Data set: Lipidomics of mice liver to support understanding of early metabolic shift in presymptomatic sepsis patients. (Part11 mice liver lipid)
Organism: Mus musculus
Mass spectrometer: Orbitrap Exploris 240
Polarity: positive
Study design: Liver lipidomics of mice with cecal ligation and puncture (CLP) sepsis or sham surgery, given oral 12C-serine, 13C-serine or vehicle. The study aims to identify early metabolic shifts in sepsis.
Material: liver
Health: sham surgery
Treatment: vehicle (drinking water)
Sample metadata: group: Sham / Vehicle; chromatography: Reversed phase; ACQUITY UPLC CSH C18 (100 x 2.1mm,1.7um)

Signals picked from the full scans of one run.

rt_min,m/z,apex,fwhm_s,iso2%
0.74,446.254,2.2e6,3,-
0.74,516.332,1.5e6,3,-
0.74,514.297,1.5e6,4,-
0.74,441.208,9.7e5,3,-
0.74,473.264,8.7e5,3,-
0.74,482.405,5.3e5,5,-
0.74,476.266,4.4e5,4,-
0.74,272.060,3.2e5,4,-
0.75,223.064,2.0e6,4,-
0.75,325.026,1.4e6,3,-
0.75,502.279,6.0e5,3,-
0.75,483.249,5.6e5,3,-
0.75,483.647,5.1e5,5,-
0.75,635.315,4.0e5,3,-
0.75,239.149,3.1e5,5,-
0.76,996.599,8.9e5,3,-
0.76,388.394,7.2e5,45,-
0.76,472.290,6.7e5,3,-
0.77,541.348,4.7e5,3,-
0.77,516.296,3.7e5,4,-
0.77,602.332,2.9e5,3,-
0.78,724.966,4.7e5,5,-
0.78,367.104,3.7e5,3,-
0.78,483.981,3.3e5,2,-
0.80,295.101,2.3e5,4,-
0.80,357.023,2.3e5,3,-
0.81,219.712,2.2e5,9,-
0.82,390.219,7.6e5,2,-
0.82,455.785,4.8e5,3,-
0.82,910.563,3.4e5,3,15
0.82,289.180,3.0e5,3,-
0.82,317.130,1.8e5,2,-
0.83,288.290,3.9e5,5,-
0.83,350.892,1.8e5,38,-
0.84,273.185,7.2e5,5,-
0.84,221.154,4.4e5,3,-
0.85,253.180,3.3e5,3,-
0.85,472.307,2.6e5,3,-
0.86,452.322,6.1e5,3,-
0.86,414.373,4.8e5,3,-
0.86,307.032,2.4e5,4,-
0.86,304.300,1.9e5,33,-
0.86,755.469,1.8e5,3,-
0.87,470.290,8.9e5,3,-
0.87,427.264,3.3e5,3,-
0.87,397.201,3.3e5,3,-
0.87,566.325,3.3e5,3,-
0.87,414.228,2.9e5,3,-
0.87,792.567,1.9e5,5,-
0.87,339.152,1.8e5,6,-
0.88,506.267,1.4e6,3,30
0.88,297.082,8.3e5,3,14
0.88,640.393,8.1e5,4,-
0.88,567.364,7.5e5,3,-
0.88,337.075,7.3e5,3,16
0.88,299.062,5.6e5,3,-
0.88,225.043,4.0e5,3,-
0.88,353.049,3.2e5,3,-
0.88,224.062,3.2e5,3,-
0.88,748.542,3.1e5,4,-
0.88,225.060,2.6e5,5,-
0.89,266.150,1.4e6,3,-
0.89,433.178,1.3e6,3,27
0.89,210.087,1.2e6,3,-
0.89,542.324,4.4e5,3,-
0.89,704.515,4.4e5,5,8
0.89,478.236,3.3e5,3,35
0.89,450.204,3.2e5,3,27
0.89,263.121,2.4e5,3,-
0.91,660.489,5.4e5,5,9
0.92,616.463,5.9e5,5,9
0.92,578.040,2.0e5,7,-
0.93,572.437,6.3e5,6,8
0.93,428.389,5.4e5,3,-
0.93,350.173,1.8e5,3,-
0.94,416.389,1.8e5,3,-
0.95,518.324,1.4e6,5,11
0.95,528.411,6.8e5,5,5
0.95,247.169,3.3e5,3,-
0.95,597.375,2.9e5,5,-
0.95,334.178,2.8e5,3,-
0.96,484.384,6.9e5,7,-
0.96,328.357,1.9e5,3,-
0.96,432.384,1.8e5,5,-
0.97,806.583,2.3e5,5,-
0.97,302.305,1.7e5,3,-
0.98,440.358,7.3e5,8,-
0.98,762.557,3.8e5,5,-
0.98,503.114,3.3e5,5,-
0.98,280.263,2.2e5,4,-
0.98,298.274,1.7e5,3,-
0.99,590.322,1.4e6,4,10
0.99,652.292,6.1e5,3,-
0.99,396.332,5.4e5,5,-
0.99,718.531,5.2e5,5,-
0.99,720.280,2.5e5,3,-
0.99,550.327,2.3e5,3,-
0.99,379.305,1.8e5,8,-
0.99,372.311,1.8e5,3,-
1.00,850.543,8.9e5,5,15
1.00,468.308,3.8e5,4,-
1.00,442.295,3.5e5,3,-
1.00,425.775,3.2e5,5,-
1.00,369.205,2.3e5,3,-
1.00,311.222,1.8e5,5,-
1.01,674.505,6.1e5,4,-
1.01,335.279,3.7e5,5,-
1.01,352.306,1.9e5,9,-
1.03,630.478,7.1e5,5,-
1.03,385.274,5.0e5,3,-
1.03,472.342,3.7e5,3,-
1.03,632.227,2.8e5,4,-
1.03,596.335,2.6e5,3,-
1.03,376.306,2.6e5,3,-
1.03,606.296,2.3e5,5,-
1.03,331.248,2.2e5,3,-
1.03,570.257,1.9e5,3,-
1.03,355.203,1.8e5,3,-
1.04,566.322,1.3e6,3,-
1.04,548.275,8.6e5,3,-
1.04,564.240,6.6e5,3,-
1.04,418.353,5.4e5,3,-
1.04,781.982,4.6e5,5,-
1.04,355.284,4.5e5,5,-
1.04,582.296,3.5e5,3,-
1.04,371.240,2.9e5,5,-
1.04,694.197,2.4e5,3,-
1.04,411.251,2.1e5,3,-
1.04,398.327,1.9e5,5,-
1.05,275.200,1.4e6,3,-
1.05,586.453,8.8e5,4,-
1.05,395.277,5.3e5,3,-
1.05,628.292,3.4e5,4,-
1.05,448.416,3.3e5,3,-
1.05,274.274,2.1e5,24,-
1.06,542.426,1.1e6,4,-
1.06,446.400,8.3e5,4,-
1.06,521.657,2.9e5,5,-
1.07,281.051,2.2e6,3,-
1.07,202.078,1.9e6,5,-
1.07,225.043,1.8e6,3,-
1.07,542.321,1.7e6,3,-
1.07,300.061,1.6e6,3,-
1.07,224.062,1.5e6,3,-
1.07,355.070,1.3e6,3,18
1.07,225.060,1.2e6,3,-
1.07,301.058,9.9e5,3,-
1.07,248.059,6.1e5,3,-
1.07,604.292,5.6e5,3,-
1.07,448.186,5.3e5,3,-
1.07,420.154,4.5e5,3,-
1.07,282.050,4.5e5,3,-
1.07,227.022,4.4e5,3,-
1.07,558.296,4.3e5,3,-
1.07,406.138,3.9e5,3,-
1.07,203.086,3.8e5,4,-
1.07,207.033,3.3e5,3,-
1.07,226.042,1.9e5,3,-
1.07,341.108,1.8e5,3,-
1.07,250.038,1.8e5,3,-
1.08,498.400,9.3e5,4,-
1.08,448.342,8.7e5,3,-
1.08,524.275,4.4e5,3,-
1.08,571.358,4.2e5,3,-
1.08,361.274,3.4e5,3,-
1.08,540.239,3.2e5,3,-
1.08,572.335,2.8e5,3,-
1.08,554.288,2.5e5,3,-
1.08,283.048,2.3e5,3,-
1.08,478.177,2.3e5,3,-
1.08,227.040,1.7e5,3,-
1.09,415.212,1.0e6,3,-
1.09,460.269,7.8e5,3,-
1.09,488.301,7.1e5,3,-
1.09,432.238,4.4e5,4,-
1.09,564.296,4.4e5,3,-
1.09,620.358,3.9e5,3,-
1.09,474.286,2.4e5,4,-
1.10,454.374,8.5e5,5,-
1.10,592.327,1.9e5,3,-
1.11,424.342,1.6e6,3,-
1.11,732.547,2.3e5,7,-
1.11,335.133,2.0e5,5,-
1.12,410.348,6.0e5,4,7
1.12,528.309,3.2e5,3,-
1.12,291.253,2.6e5,3,-
1.13,530.288,2.5e5,4,-
1.13,688.521,2.3e5,5,-
1.15,482.324,6.6e5,3,-
1.15,644.495,2.4e5,5,-
1.16,349.295,3.7e5,4,-
1.16,366.321,2.4e5,5,-
1.17,546.356,1.9e6,4,5
1.17,318.300,1.9e5,3,-
1.18,600.468,2.8e5,6,-
1.18,305.269,2.0e5,5,-
1.19,366.337,4.3e5,3,-
1.19,556.442,2.7e5,7,12
1.19,428.352,2.3e5,3,-
1.21,301.216,2.8e5,4,-
1.22,300.290,1.7e6,3,-
1.22,512.416,3.5e5,7,-
1.22,508.340,2.3e5,4,-
1.23,302.224,4.3e5,3,-
1.25,458.348,2.4e5,4,-
1.26,468.390,3.0e5,9,31
1.27,414.321,3.7e5,4,-
1.28,284.331,1.9e5,3,-
1.28,548.386,1.7e5,4,-
1.29,330.337,1.1e6,3,-
1.29,424.363,2.7e5,9,-
1.29,596.355,2.0e5,4,-
1.30,370.295,7.2e5,4,-
1.30,572.371,3.2e5,7,-
1.30,610.371,2.5e5,5,-
1.30,398.326,2.4e5,3,-
1.30,227.128,2.2e5,5,-
1.31,400.342,6.1e5,4,-
1.31,293.248,1.9e5,5,-
1.32,371.241,2.1e5,5,-
1.33,580.361,1.2e6,5,-
1.33,442.368,9.6e5,3,-
1.33,544.338,5.9e5,3,-
1.33,586.309,3.2e5,3,-
1.33,570.458,2.5e5,15,-
1.33,566.303,1.9e5,4,-
1.33,744.452,1.9e5,6,-
1.33,596.224,1.8e5,5,-
1.34,534.296,2.0e6,3,-
1.34,1015.630,1.6e6,3,-
1.34,580.292,1.3e6,4,-
1.34,606.295,1.2e6,3,-
1.34,650.265,8.7e5,3,-
1.34,302.305,7.5e5,3,-
1.34,991.670,6.4e5,3,-
1.34,515.313,5.5e5,3,-
1.34,650.440,5.1e5,3,-
1.34,478.329,4.8e5,3,-
1.34,622.270,4.2e5,3,-
1.34,684.273,3.3e5,3,-
1.34,616.287,3.1e5,3,-
1.34,538.311,3.0e5,5,-
1.34,632.254,2.8e5,4,-
1.34,602.275,2.8e5,4,-
1.34,227.450,2.8e5,3,-
1.34,648.343,2.3e5,3,-
1.34,389.397,2.2e5,31,-
1.34,600.468,2.1e5,5,-
1.34,716.265,2.0e5,4,-
1.34,267.647,1.9e5,2,-
1.34,614.483,1.9e5,9,-
1.34,427.741,1.9e5,5,-
1.34,570.264,1.8e5,3,-
1.36,594.376,1.1e6,5,-
1.36,648.278,2.5e5,3,-
1.36,636.388,2.5e5,5,-
1.36,674.438,2.4e5,6,-
1.36,317.247,1.8e5,4,-
1.37,309.242,3.8e5,6,-
1.37,277.216,1.9e5,5,-
1.38,449.079,6.0e5,3,-
1.38,494.136,4.0e5,3,-
1.39,426.358,1.4e6,4,-
1.39,270.315,5.4e5,3,-
1.39,526.431,3.7e5,11,-
1.39,431.068,3.3e5,3,-
1.40,476.275,6.2e5,4,-
1.40,436.282,5.0e5,3,-
1.40,538.245,3.9e5,5,-
1.41,494.173,2.0e6,3,23
1.41,429.089,1.6e6,4,26
1.41,342.337,1.4e6,3,-
1.41,207.033,9.8e5,3,-
1.41,528.392,8.1e5,3,-
1.41,552.196,5.6e5,4,-
1.41,226.042,5.5e5,3,-
1.41,375.096,5.2e5,3,-
1.41,300.145,5.0e5,132,-
1.41,241.074,3.7e5,3,-
1.41,360.362,3.3e5,78,-
1.41,548.370,2.8e5,4,-
1.41,545.343,2.2e5,5,-
1.41,432.280,2.1e5,9,-
1.42,467.125,2.2e6,4,-
1.42,301.058,1.8e6,4,-
1.42,548.301,1.3e6,4,-
1.42,512.183,1.2e6,4,-
1.42,203.086,1.0e6,4,-
1.42,227.022,9.8e5,4,-
1.42,256.300,8.9e5,3,-
1.42,248.059,8.5e5,4,-
1.42,449.115,7.6e5,4,-
1.42,505.082,5.0e5,3,-
1.42,462.146,4.9e5,3,-
1.42,322.077,4.4e5,3,-
1.42,227.040,4.0e5,3,-
1.42,227.450,3.8e5,5,-
1.42,283.030,2.8e5,4,-
1.42,250.038,2.5e5,3,-
1.42,658.510,2.2e5,5,-
1.42,623.063,2.2e5,3,-
1.42,507.169,2.1e5,5,-
1.42,804.490,1.9e5,13,-
1.43,576.332,6.6e5,4,-
1.43,560.386,5.9e5,4,-
1.43,620.392,4.7e5,6,-
1.43,242.121,2.4e5,18,-
1.44,583.324,4.5e5,3,-
1.44,462.379,2.8e5,3,-
1.44,357.300,2.5e5,3,-
1.44,601.335,2.5e5,3,-
1.44,636.423,2.4e5,4,-
1.46,487.352,4.6e5,4,-
1.46,424.363,3.2e5,5,-
1.46,438.379,2.8e5,13,-
1.48,646.408,2.0e5,5,-
1.48,526.314,1.7e5,3,-
1.49,502.291,3.4e5,4,-
1.50,368.352,1.2e6,3,-
1.50,286.310,2.4e5,3,-
1.50,380.337,1.9e5,4,-
1.50,363.310,1.9e5,3,-
1.51,523.097,9.2e5,3,31
1.51,324.290,3.7e5,3,-
1.51,548.371,2.8e5,4,-
1.51,387.205,2.4e5,3,-
1.52,540.124,6.8e5,3,35
1.52,568.155,3.0e5,4,35
1.52,505.087,3.0e5,3,28
1.53,666.434,3.9e5,4,-
1.54,319.284,2.3e5,3,-
1.55,355.070,7.0e5,3,-
1.55,412.379,4.6e5,3,-
1.57,654.332,1.0e6,4,9
1.57,710.395,5.2e5,4,10
1.57,682.364,4.4e5,4,11
1.57,637.306,3.2e5,4,-
1.59,510.356,1.4e6,5,5
1.61,438.298,1.9e5,4,-
1.63,259.206,1.6e6,3,2
1.66,504.390,4.2e5,3,-
1.66,219.174,4.0e5,8,-
1.66,532.421,2.8e5,4,-
1.67,468.309,2.7e5,3,-
1.67,441.321,2.5e5,4,-
1.67,481.314,1.9e5,4,-
1.68,352.285,2.2e5,3,-
1.71,505.087,3.2e5,4,32
1.71,523.098,3.0e5,6,37
1.71,540.124,2.7e5,4,35
1.71,568.156,1.9e5,4,35
1.72,650.439,1.4e6,6,9
1.73,462.314,2.3e5,3,-
1.79,464.410,2.2e5,4,-
1.81,382.368,1.3e6,4,3
1.81,358.368,1.1e6,4,-
1.82,300.290,5.2e5,3,-
1.85,428.374,2.6e5,5,-
1.87,523.097,5.8e5,4,33
1.87,568.156,2.2e5,3,-
1.89,608.391,2.1e5,7,-
1.90,546.353,1.4e6,3,6
1.90,662.322,6.4e5,3,-
1.90,608.323,5.8e5,5,-
1.90,506.360,2.5e5,3,-
1.90,634.327,2.2e5,3,-
1.90,562.327,1.7e5,4,-
1.91,427.303,6.3e5,3,-
1.91,387.311,2.8e5,3,-
1.91,450.379,2.8e5,3,-
1.92,622.408,2.8e5,5,-
1.92,454.390,2.0e5,5,-
1.96,326.305,2.5e5,3,-
1.97,255.211,1.7e6,4,-
1.97,550.387,7.9e5,6,-
1.97,523.097,5.0e5,2,-
1.99,598.187,5.5e5,5,-
1.99,536.165,5.5e5,5,-
2.00,281.053,1.7e6,4,-
2.00,224.063,1.6e6,3,-
2.00,569.192,1.4e6,4,-
2.00,581.188,1.2e6,4,-
2.00,570.190,1.1e6,4,-
2.00,227.022,7.7e5,3,-
2.00,523.134,7.6e5,4,-
2.00,285.010,7.6e5,4,-
2.00,227.452,7.3e5,4,-
2.00,503.108,6.6e5,5,-
2.00,268.978,5.2e5,5,-
2.01,504.306,1.4e6,5,-
2.01,248.059,9.8e5,3,-
2.01,225.061,8.4e5,5,-
2.01,610.239,7.9e5,3,-
2.01,464.314,5.8e5,5,-
2.01,207.033,3.8e5,5,-
2.02,370.368,9.1e5,3,-
2.03,518.369,1.7e6,3,-
2.03,546.400,1.4e6,3,-
2.03,574.432,1.3e6,3,-
2.03,523.324,7.6e5,3,-
